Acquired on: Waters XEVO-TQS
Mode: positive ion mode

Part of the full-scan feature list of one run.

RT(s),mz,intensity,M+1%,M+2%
73,359.594,3.6e7,-,-
73,240.522,3.4e7,-,-
73,239.818,3.0e7,-,-
74,333.795,1.3e8,-,-
74,334.179,1.3e8,-,-
74,334.243,1.3e8,-,-
74,334.307,1.3e8,-,-
74,334.115,1.3e8,-,-
74,333.859,1.3e8,-,-
74,334.371,1.3e8,-,-
74,334.435,1.3e8,-,-
74,333.923,1.3e8,-,-
74,333.987,1.2e8,-,-
74,334.051,1.2e8,-,-
74,334.499,1.2e8,-,-
74,334.628,7.4e7,-,-
74,334.692,4.2e7,-,-
74,239.946,3.9e7,-,-
75,304.604,1.3e8,-,-
75,305.372,9.3e7,-,-
76,303.708,1.3e8,-,-
76,304.668,1.0e8,-,-
76,305.308,1.0e8,-,-
76,305.116,9.8e7,-,-
76,305.180,9.6e7,-,-
76,305.244,9.3e7,-,-
76,304.988,8.9e7,-,-
76,305.052,8.8e7,-,-
76,305.436,8.7e7,-,-
76,304.732,8.5e7,-,-
76,304.924,8.2e7,-,-
76,304.860,7.8e7,-,-
76,304.796,7.6e7,-,-
76,305.500,7.4e7,-,-
76,305.564,5.8e7,-,-
76,305.628,3.5e7,-,-
80,513.929,1.3e8,-,-
80,303.644,4.8e7,-,-
85,458.623,1.3e8,-,-
85,513.929,1.3e8,-,-
87,457.919,1.3e8,-,-
88,514.698,1.3e8,-,-
88,513.993,1.3e8,-,-
94,331.619,1.1e8,-,-
95,513.929,1.3e8,-,-
95,513.993,1.3e8,-,-
96,514.634,1.3e8,-,-
103,514.634,1.3e8,-,-
111,458.623,1.3e8,-,-
115,513.993,1.3e8,-,-
116,514.634,1.3e8,-,-
117,457.983,1.3e8,-,-
117,458.623,1.3e8,-,-
119,457.919,1.3e8,-,-
122,514.634,1.3e8,-,-
122,513.993,1.3e8,-,-
126,457.983,1.3e8,-,-
128,514.057,1.3e8,-,-
130,513.993,1.3e8,-,-
134,457.983,1.3e8,-,-
135,458.047,1.3e8,-,-
142,458.559,1.3e8,-,-
146,458.559,1.3e8,-,-
147,514.569,1.3e8,-,-
150,514.121,1.3e8,-,-
151,458.111,1.3e8,-,-
154,458.047,1.3e8,-,-
155,514.569,1.3e8,-,-
155,514.121,1.3e8,-,-
157,458.495,1.3e8,-,-
159,458.047,1.3e8,-,-
161,514.250,1.3e8,-,-
166,514.442,1.3e8,-,-
166,514.250,1.3e8,-,-
166,514.377,1.3e8,-,-
166,458.367,1.3e8,-,-
167,458.239,1.3e8,-,-
167,458.303,1.3e8,-,-
167,458.431,1.3e8,-,-
167,458.175,1.3e8,-,-
173,514.377,1.3e8,-,-
173,458.303,1.3e8,-,-
173,458.431,1.3e8,-,-
174,514.442,1.3e8,-,-
174,514.506,1.3e8,-,-
174,514.185,1.3e8,-,-
174,514.313,1.3e8,-,-
174,458.239,1.3e8,-,-
175,458.495,1.3e8,-,-
175,458.367,1.3e8,-,-
175,458.175,1.3e8,-,-
177,514.377,1.3e8,-,-
180,514.442,1.3e8,-,-
180,458.175,1.3e8,-,-
181,514.250,1.3e8,-,-
182,140.137,5.1e7,-,-
183,140.009,5.0e7,-,-
183,139.689,4.5e7,-,-
185,140.073,5.2e7,-,-
185,139.817,4.9e7,-,-
185,139.753,4.4e7,-,-
186,139.945,5.0e7,-,-
186,139.625,4.4e7,-,-
187,514.442,1.3e8,-,-
187,458.239,1.3e8,-,-
187,139.881,4.8e7,-,-
187,140.201,4.6e7,-,-
187,140.265,3.8e7,-,-
187,139.561,3.1e7,-,-
190,458.303,1.3e8,-,-
190,458.175,1.3e8,-,-
190,458.367,1.3e8,-,-
190,458.431,1.3e8,-,-
191,514.442,1.3e8,-,-
191,514.121,1.3e8,-,-
191,514.250,1.3e8,-,-
191,514.377,1.3e8,-,-
192,514.506,1.3e8,-,-
192,514.569,1.3e8,-,-
192,514.185,1.3e8,-,-
192,514.313,1.3e8,-,-
192,458.495,1.3e8,-,-
192,458.111,1.3e8,-,-
192,832.050,4.9e7,-,-
192,832.114,4.7e7,-,-
192,757.419,4.3e7,-,-
192,832.754,4.3e7,-,-
192,832.626,4.0e7,-,-
192,832.690,4.0e7,-,-
192,832.434,4.0e7,-,-
192,832.178,4.0e7,-,-
192,832.882,3.8e7,-,-
192,833.010,3.7e7,-,-
192,832.818,3.6e7,-,-
192,833.394,3.3e7,-,-
192,833.842,3.1e7,-,-
192,833.778,3.0e7,-,-
192,833.970,3.0e7,-,-
192,833.202,3.0e7,-,-
192,834.034,2.9e7,-,-
193,757.803,7.9e7,-,-
193,758.059,7.9e7,-,-
193,757.931,7.8e7,-,-
193,757.739,7.5e7,-,-
193,757.867,7.5e7,-,-
193,758.315,6.4e7,-,-
193,758.443,6.2e7,-,-
193,758.827,6.2e7,-,-
193,758.571,6.1e7,-,-
193,758.955,6.0e7,-,-
193,757.547,6.0e7,-,-
193,758.891,6.0e7,-,-
193,759.019,5.9e7,-,-
193,758.763,5.9e7,-,-
193,758.379,5.8e7,-,-
193,758.699,5.7e7,-,-
193,757.483,5.6e7,-,-
193,759.723,5.4e7,-,-
193,760.043,5.3e7,-,-
193,759.851,5.2e7,-,-
193,759.915,5.2e7,-,-
193,759.275,5.0e7,-,-
193,759.339,4.9e7,-,-
193,831.986,4.9e7,-,-
193,760.171,4.8e7,-,-
193,760.107,4.8e7,-,-
193,759.659,4.8e7,-,-
193,759.467,4.7e7,-,-
193,831.794,4.6e7,-,-
193,831.922,4.6e7,-,-
193,831.666,4.6e7,-,-
193,831.730,4.4e7,-,-
193,760.235,4.3e7,-,-
193,832.242,4.2e7,-,-
193,832.370,4.2e7,-,-
193,831.602,3.9e7,-,-
193,832.306,3.8e7,-,-
193,831.474,3.8e7,-,-
193,832.946,3.7e7,-,-
193,832.498,3.6e7,-,-
193,832.562,3.6e7,-,-
193,831.538,3.6e7,-,-
193,833.266,3.5e7,-,-
193,833.074,3.5e7,-,-
193,833.650,3.3e7,-,-
193,833.906,3.3e7,-,-
193,760.427,3.2e7,-,-
193,833.138,3.1e7,-,-
193,833.458,3.1e7,-,-
193,833.714,3.1e7,-,-
193,833.586,3.0e7,-,-
194,683.938,8.6e7,-,-
194,683.746,7.9e7,-,-
194,757.995,7.7e7,-,-
194,758.123,7.3e7,-,-
194,757.675,7.2e7,-,-
194,684.322,7.1e7,-,-
194,758.187,7.1e7,-,-
194,758.635,6.6e7,-,-
194,684.387,6.6e7,-,-
